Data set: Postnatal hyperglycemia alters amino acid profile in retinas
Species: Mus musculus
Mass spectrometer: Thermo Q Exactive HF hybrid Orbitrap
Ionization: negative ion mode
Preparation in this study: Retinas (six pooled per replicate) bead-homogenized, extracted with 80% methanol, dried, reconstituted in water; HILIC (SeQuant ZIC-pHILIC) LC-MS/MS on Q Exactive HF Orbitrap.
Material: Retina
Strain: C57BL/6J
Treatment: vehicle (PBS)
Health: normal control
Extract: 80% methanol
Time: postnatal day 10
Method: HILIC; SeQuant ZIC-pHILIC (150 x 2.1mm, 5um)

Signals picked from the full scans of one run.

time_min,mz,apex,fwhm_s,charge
10.34,82.9529,2.9e4,11,-
10.34,371.1363,1.7e4,8,-
10.36,255.8216,3.3e4,8,-
10.36,257.8189,3.1e4,8,-
10.36,191.0665,2.3e4,30,-
10.36,239.0296,1.9e4,9,-
10.39,179.0177,6.6e4,12,-
10.39,226.9358,4.1e4,14,-
10.39,337.0625,3.7e4,9,-
10.39,168.0268,1.7e4,13,-
10.39,315.0806,1.6e4,12,-
10.41,97.0031,1.1e5,15,-
10.41,256.0492,1.0e5,39,-
10.41,127.8961,9.4e4,45,-
10.41,203.0529,5.8e4,13,-
10.41,241.0186,4.1e4,12,-
10.41,330.0804,2.2e4,15,-
10.41,664.1180,2.1e4,18,-
10.43,219.0106,2.7e4,10,-
10.43,284.9827,2.6e4,13,-
10.43,331.0529,2.1e4,10,2
10.43,353.0351,2.0e4,13,-
10.45,90.9702,8.7e4,136,-
10.45,134.8649,7.0e4,11,-
10.45,221.7999,5.2e4,19,-
10.45,223.7976,5.0e4,25,-
10.45,225.7952,2.7e4,19,-
10.45,187.0602,1.7e4,31,-
10.48,239.1144,7.2e4,16,1
10.48,94.9625,3.3e4,21,-
10.48,344.1098,3.1e4,17,-
10.48,184.9670,2.6e4,19,-
10.48,154.9462,2.4e4,18,-
10.48,195.0003,2.2e4,11,-
10.48,156.9420,2.1e4,18,-
10.48,355.0879,1.9e4,12,-
10.48,243.0457,1.9e4,11,-
10.50,116.9274,7.9e4,7,-
10.50,162.9590,5.8e4,16,-
10.50,211.0006,5.7e4,14,-
10.50,188.9384,4.6e4,14,-
10.50,122.9664,3.9e4,17,-
10.50,228.9312,3.7e4,16,-
10.50,154.0264,3.0e4,11,-
10.50,152.9794,2.6e4,19,-
10.50,194.9390,2.6e4,17,-
10.50,234.9830,2.6e4,14,-
10.50,134.9719,2.0e4,16,-
10.50,194.9050,1.8e4,9,-
10.50,173.9565,1.8e4,17,-
10.50,128.9915,1.8e4,33,-
10.53,302.0726,3.5e4,18,-
10.53,166.9564,3.2e4,18,-
10.53,172.0718,3.0e4,17,-
10.53,94.9964,2.9e4,18,-
10.53,211.0830,2.8e4,17,-
10.53,195.1002,2.5e4,12,-
10.53,74.9926,2.0e4,36,-
10.53,72.9919,1.6e4,27,-
10.55,95.9790,1.4e5,72,-
10.55,136.8621,3.5e4,8,-
10.55,274.9810,2.3e4,17,-
10.55,218.0299,1.9e4,27,-
10.55,114.9006,1.8e4,14,-
10.55,91.0388,1.6e4,16,-
10.58,239.0767,1.3e5,23,1
10.58,130.0609,4.9e4,4,-
10.58,203.8336,4.8e4,21,-
10.58,205.8318,3.7e4,21,-
10.58,435.1352,2.8e4,12,1
10.58,256.9911,2.5e4,19,-
10.58,129.0450,1.6e4,17,-
10.58,211.0693,1.5e4,12,-
10.60,149.0444,4.0e4,21,-
10.60,382.0626,3.7e4,21,-
10.60,94.9959,3.3e4,36,-
10.60,413.0935,2.1e4,14,-
10.60,381.0674,1.9e4,13,-
10.60,153.0158,1.6e4,14,-
10.62,83.0127,7.0e4,46,-
10.62,214.8322,6.9e4,37,-
10.62,364.0521,5.7e4,24,-
10.62,282.0650,4.7e4,22,-
10.62,431.1039,3.7e4,18,1
10.62,405.1248,3.0e4,12,-
10.62,165.0775,1.9e4,15,-
10.62,218.0776,1.8e4,19,-
10.62,221.0660,1.8e4,22,-
10.62,203.0100,1.8e4,12,-
10.62,129.0443,1.7e4,31,-
10.62,206.0485,1.7e4,18,-
10.62,390.0195,1.6e4,12,-
10.65,381.0310,1.1e5,19,1
10.65,368.0375,8.3e4,12,1
10.65,327.0566,2.7e4,24,-
10.65,112.0109,2.5e4,46,-
10.65,272.0230,2.1e4,7,-
10.65,225.0180,1.9e4,14,-
10.65,89.0084,1.7e4,21,-
10.67,254.6973,9.1e4,14,3
10.67,766.1091,8.7e4,15,1
10.67,220.0278,3.6e4,19,-
10.67,94.9630,3.3e4,20,-
10.67,253.0309,2.7e4,24,-
10.67,229.1300,2.0e4,15,-
10.67,421.1131,1.9e4,12,-
10.67,119.0338,1.9e4,35,-
10.70,373.0557,5.7e4,15,-
10.70,538.0829,5.4e4,10,1
10.70,192.0357,3.2e4,12,-
10.70,396.0603,2.4e4,14,-
10.70,424.0330,2.2e4,15,-
10.70,326.0604,1.7e4,10,-
10.70,292.0161,1.7e4,12,-
10.70,305.0954,1.5e4,12,-
10.72,206.0298,1.4e5,33,1
10.72,236.0042,1.1e5,28,1
10.72,486.0561,8.2e4,14,1
10.72,212.8340,7.1e4,37,-
10.72,204.0327,4.7e4,21,-
10.72,499.1073,3.9e4,12,-
10.72,347.0526,3.4e4,20,-
10.72,158.0424,3.2e4,14,-
10.72,100.0109,2.4e4,49,-
10.72,189.0395,2.1e4,21,-
10.72,338.0727,1.8e4,12,-
10.75,271.1021,7.5e4,12,-
10.75,358.1353,7.0e4,12,-
10.75,130.0134,3.2e4,56,-
10.75,232.0821,3.0e4,16,-
10.75,228.0636,1.7e4,16,-
10.78,202.0712,5.3e4,15,-
10.78,131.0337,5.1e4,31,-
10.78,309.1089,4.0e4,20,-
10.78,216.8295,2.7e4,29,-
10.78,436.1646,2.6e4,14,-
10.78,216.0505,2.1e4,15,-
10.78,370.1463,1.9e4,15,-
10.81,322.0776,5.6e4,12,-
10.81,298.0357,5.4e4,17,-
10.81,92.0242,4.6e4,24,-
10.81,298.1141,3.4e4,11,-
10.81,110.0348,2.4e4,11,-
10.81,163.0616,2.4e4,9,-
10.81,328.0881,2.4e4,11,-
10.81,131.0362,2.1e4,20,-
10.81,230.0663,1.9e4,14,-
10.81,608.1956,1.9e4,12,-
10.81,210.0329,1.9e4,22,-
10.81,94.0287,1.8e4,43,-
10.81,122.0347,1.7e4,8,-
10.83,297.0775,7.4e4,14,-
10.83,231.0980,5.7e4,27,-
10.83,87.0440,4.4e4,18,-
10.83,134.0461,3.8e4,25,-
10.83,466.2042,3.5e4,12,-
10.83,394.1466,3.0e4,8,-
10.83,545.2527,1.9e4,16,-
10.83,186.0776,1.9e4,9,-
10.83,121.0509,1.8e4,11,-
10.83,124.9869,1.7e4,12,-
10.85,139.9834,1.4e5,15,-
10.85,74.0235,1.0e5,14,-
10.85,357.0461,7.9e4,16,1
10.85,304.0672,5.5e4,10,-
10.85,477.1253,3.0e4,14,-
10.85,448.1935,2.9e4,7,-
10.85,250.0386,2.2e4,9,-
10.85,314.1042,2.1e4,12,-
10.85,323.0728,2.1e4,9,-
10.85,72.0079,2.1e4,25,-
10.85,311.0980,2.0e4,14,-
10.85,268.1033,1.7e4,23,-
10.85,468.0450,1.6e4,12,-
10.88,125.8980,1.4e5,52,-
10.88,107.9329,1.1e5,47,-
10.88,274.1770,8.2e4,15,1
10.88,196.8659,6.8e4,32,-
10.88,337.0896,6.1e4,10,-
10.88,355.1002,4.9e4,11,-
10.88,345.1048,3.7e4,12,-
10.88,234.0072,2.5e4,15,-
10.88,224.0557,2.2e4,10,-
10.88,226.0479,1.8e4,10,-
10.88,130.1415,1.8e4,11,-
10.88,309.1314,1.8e4,6,-
10.88,285.0837,1.8e4,12,-
10.88,339.0353,1.7e4,13,-
10.88,380.1897,1.7e4,11,-
10.88,310.1252,1.6e4,13,-
10.90,197.0211,1.0e5,12,-
10.90,256.0951,8.9e4,14,-
10.90,165.0562,6.0e4,14,-
10.90,93.0446,3.9e4,20,-
10.90,307.0669,3.0e4,9,-
10.90,341.1497,2.5e4,19,-
10.90,442.1676,1.8e4,15,-
10.92,322.0888,9.3e4,22,-
10.92,194.8677,8.6e4,27,-
10.92,164.9808,4.8e4,10,-
10.92,168.0421,4.1e4,20,-
10.92,302.0686,2.7e4,8,-
10.92,110.0711,2.7e4,13,-
10.92,135.0439,2.0e4,15,-
10.92,198.8640,2.0e4,19,-
10.92,162.0753,1.7e4,7,-
10.92,203.8681,1.7e4,12,-
10.92,87.9801,1.6e4,10,-
10.95,321.1048,7.4e4,17,-
10.95,785.4109,6.3e4,10,-
10.95,241.0113,5.3e4,19,-
10.95,154.0263,4.0e4,14,-
10.95,357.0267,3.6e4,8,-
10.95,307.1134,3.1e4,20,-
10.95,91.0052,1.7e4,30,-
10.98,97.0269,1.5e5,13,-
10.98,262.1285,7.9e4,11,-
10.98,793.1727,6.2e4,10,1
10.98,155.0581,4.9e4,14,-
10.98,174.8972,3.8e4,20,-
10.98,154.0951,3.1e4,19,-
10.98,443.1405,2.8e4,16,-
10.98,162.0689,2.7e4,12,-
10.98,137.0345,2.0e4,14,-
10.98,173.0445,2.0e4,25,-
11.00,654.3407,1.4e5,10,1
11.00,116.9333,1.1e5,55,-
11.00,214.0437,1.1e5,19,-
11.00,218.0662,5.8e4,17,-
11.00,300.1197,5.1e4,17,-
11.00,285.1313,3.1e4,10,-
11.00,186.9998,2.1e4,12,-
11.00,95.9748,1.7e4,12,-
11.02,349.0410,9.9e4,12,-
11.02,416.2009,4.4e4,11,-
11.02,130.1420,3.7e4,8,-
11.02,129.9806,3.7e4,10,-
11.02,146.0237,3.3e4,22,-
11.02,699.3023,2.9e4,8,-
11.02,393.1978,2.1e4,9,-
11.02,227.2010,1.9e4,15,-
11.04,568.2332,9.2e4,10,-
11.04,86.0236,2.4e4,17,-
11.07,102.0185,1.2e5,49,-
11.07,437.1634,9.0e4,10,-
11.07,175.1069,7.5e4,19,-
11.07,540.0539,7.0e4,19,-
11.07,613.1958,5.0e4,6,-
11.07,366.0673,4.0e4,16,-
11.07,306.0939,3.2e4,8,-
11.07,233.1541,3.0e4,14,-
11.07,353.0718,2.3e4,10,-
11.07,226.2724,2.1e4,15,-
11.07,81.0446,1.9e4,18,-
11.09,371.0827,1.2e5,21,-
11.09,174.8984,1.1e5,8,-
11.09,386.1461,8.6e4,10,-
11.09,255.0763,6.9e4,10,-
11.09,186.0187,3.7e4,19,-
11.09,470.0606,3.2e4,25,-
11.09,133.8880,2.6e4,19,-
11.09,130.0078,1.9e4,8,-
11.12,238.0199,8.1e4,16,-
11.12,215.1142,7.2e4,13,-
11.12,121.0395,5.5e4,20,-
11.12,373.0384,5.5e4,10,-
11.12,256.2359,3.5e4,10,-
11.12,259.0068,2.2e4,9,-
11.14,92.0463,1.2e5,13,-
11.14,253.0017,8.9e4,19,-
11.14,222.8670,7.9e4,24,-
11.14,511.1613,6.4e4,6,-
11.14,277.0584,6.0e4,13,-
11.14,228.0806,4.6e4,13,-
11.14,94.9629,3.0e4,29,-
11.14,157.1335,2.8e4,11,-
11.16,322.0210,1.4e5,10,-
11.16,350.0489,1.4e5,11,-
11.16,176.0689,8.3e4,10,-
11.16,93.0177,4.9e4,21,-
11.16,125.0166,4.5e4,14,-
11.16,905.0693,3.9e4,14,-
11.19,113.0232,9.4e4,17,-
11.19,351.1741,7.6e4,14,-
11.19,174.3890,3.8e4,17,-
11.19,175.6613,3.5e4,14,-
11.21,249.0545,7.9e4,17,-
11.21,127.0025,3.6e4,14,-
11.21,115.4438,2.1e4,20,-
11.24,550.0692,1.5e5,10,-
11.24,201.0203,1.2e5,18,-
11.24,505.1064,9.9e4,9,-
11.24,222.8646,7.3e4,19,-
11.24,123.9910,6.0e4,18,-
11.24,299.0315,5.9e4,14,-
11.24,299.9453,3.8e4,9,-
11.24,196.0535,3.4e4,12,-
11.24,279.0765,3.3e4,25,-
11.24,68.9945,2.4e4,12,-
11.26,364.0883,1.3e5,12,-
11.26,125.8990,9.7e4,27,-
11.26,675.0830,5.1e4,8,-
11.26,226.2699,4.2e4,31,-
11.26,630.1209,3.2e4,9,-
11.26,227.1030,3.2e4,71,-
11.29,81.9520,1.3e5,17,-
11.29,83.0239,1.2e5,7,-
11.29,231.0617,9.7e4,13,-
11.29,109.0395,8.3e4,10,-
11.29,123.9061,7.9e4,18,-
11.29,145.0497,7.1e4,14,-
11.29,124.1732,6.1e4,14,-
11.32,379.0687,1.5e5,12,-
11.32,124.0225,1.0e5,9,-
11.32,365.1352,9.6e4,18,-
11.32,123.9885,9.6e4,15,-
11.32,124.1022,7.0e4,20,-
11.32,124.3860,6.4e4,17,-
11.32,123.9098,6.4e4,23,-
11.32,628.5284,5.8e4,26,-
11.32,461.7748,4.9e4,35,-
11.32,100.5652,4.2e4,24,-
11.32,157.1323,4.1e4,15,-
11.32,313.0711,3.4e4,10,-
11.32,483.0565,2.5e4,12,-
11.35,293.0116,1.4e5,15,-
11.35,278.9981,1.3e5,18,-
11.35,126.0270,1.2e5,16,-
11.35,793.0726,1.1e5,9,-
11.35,681.1217,9.8e4,14,-
11.35,272.9996,6.9e4,17,-
11.35,253.0132,6.8e4,17,-
11.35,905.0782,6.7e4,16,-
11.35,806.1355,6.6e4,12,-
11.35,812.5880,5.9e4,9,-
11.35,353.5462,5.9e4,31,-
11.35,98.9657,5.8e4,12,-
11.35,123.6269,5.3e4,15,-
11.35,115.4444,4.4e4,18,-
11.35,482.1087,4.3e4,15,-
11.35,378.0722,4.2e4,16,-
11.35,811.5892,3.8e4,15,-
11.35,78.2942,3.3e4,28,-
11.35,88.3870,3.2e4,44,-
11.35,69.8364,2.9e4,38,-
11.38,521.0333,1.3e5,14,-
11.38,261.0725,8.9e4,16,-
11.38,128.0062,7.9e4,18,-
11.38,298.0236,5.9e4,18,-
11.38,396.0185,5.8e4,19,-
11.38,646.0482,4.6e4,9,-
11.38,237.1239,4.2e4,27,-
11.38,279.3458,4.1e4,35,-
11.38,95.9676,3.1e4,20,-
11.41,106.9796,1.5e5,17,-
11.41,248.9526,1.4e5,12,-
11.41,217.0822,1.1e5,18,-
11.41,126.0279,9.4e4,18,-
11.41,169.9919,8.9e4,18,-
11.41,272.0885,6.4e4,21,-
11.41,128.0010,5.5e4,18,-
11.41,628.5195,5.3e4,24,-
11.41,187.0002,4.6e4,41,-
11.41,79.9691,3.0e4,12,-
11.43,249.0944,1.3e5,19,-
11.43,520.1056,9.0e4,12,-
11.43,204.0506,8.4e4,16,-
11.43,168.9995,7.5e4,15,-
11.43,342.0971,3.7e4,13,-
11.43,78.2946,2.7e4,33,-
11.46,314.0662,1.5e5,15,-
11.46,207.9889,8.8e4,27,-
11.46,123.9839,7.8e4,23,-
11.46,200.0556,5.8e4,16,-
11.46,101.0708,5.6e4,18,-
11.46,123.9861,5.2e4,20,-
11.46,157.1318,3.5e4,23,-
11.49,187.0012,2.5e4,15,-
11.51,292.0582,1.1e5,19,-
11.51,124.0564,1.1e5,9,-
11.51,167.0427,1.0e5,14,-
11.53,152.0012,4.6e4,19,-
11.53,229.0435,3.6e4,9,-
11.53,287.0630,2.7e4,14,-
11.53,100.5642,2.5e4,26,-
11.56,382.1002,1.3e5,12,-
11.56,214.0478,1.1e5,15,-
11.56,87.0439,3.1e4,24,-
11.56,294.0286,2.5e4,8,-
11.56,256.0603,2.5e4,6,-
11.58,123.9566,6.4e4,7,-
11.58,254.0336,4.6e4,14,-
11.58,190.0347,3.1e4,10,-
11.61,338.0726,9.7e4,12,-
11.61,145.9808,4.4e4,8,-
11.61,107.0652,3.5e4,11,-
11.61,302.0548,2.9e4,10,-
11.61,557.1021,2.8e4,9,-
11.61,147.0799,2.7e4,6,-
11.61,314.0966,2.3e4,6,-
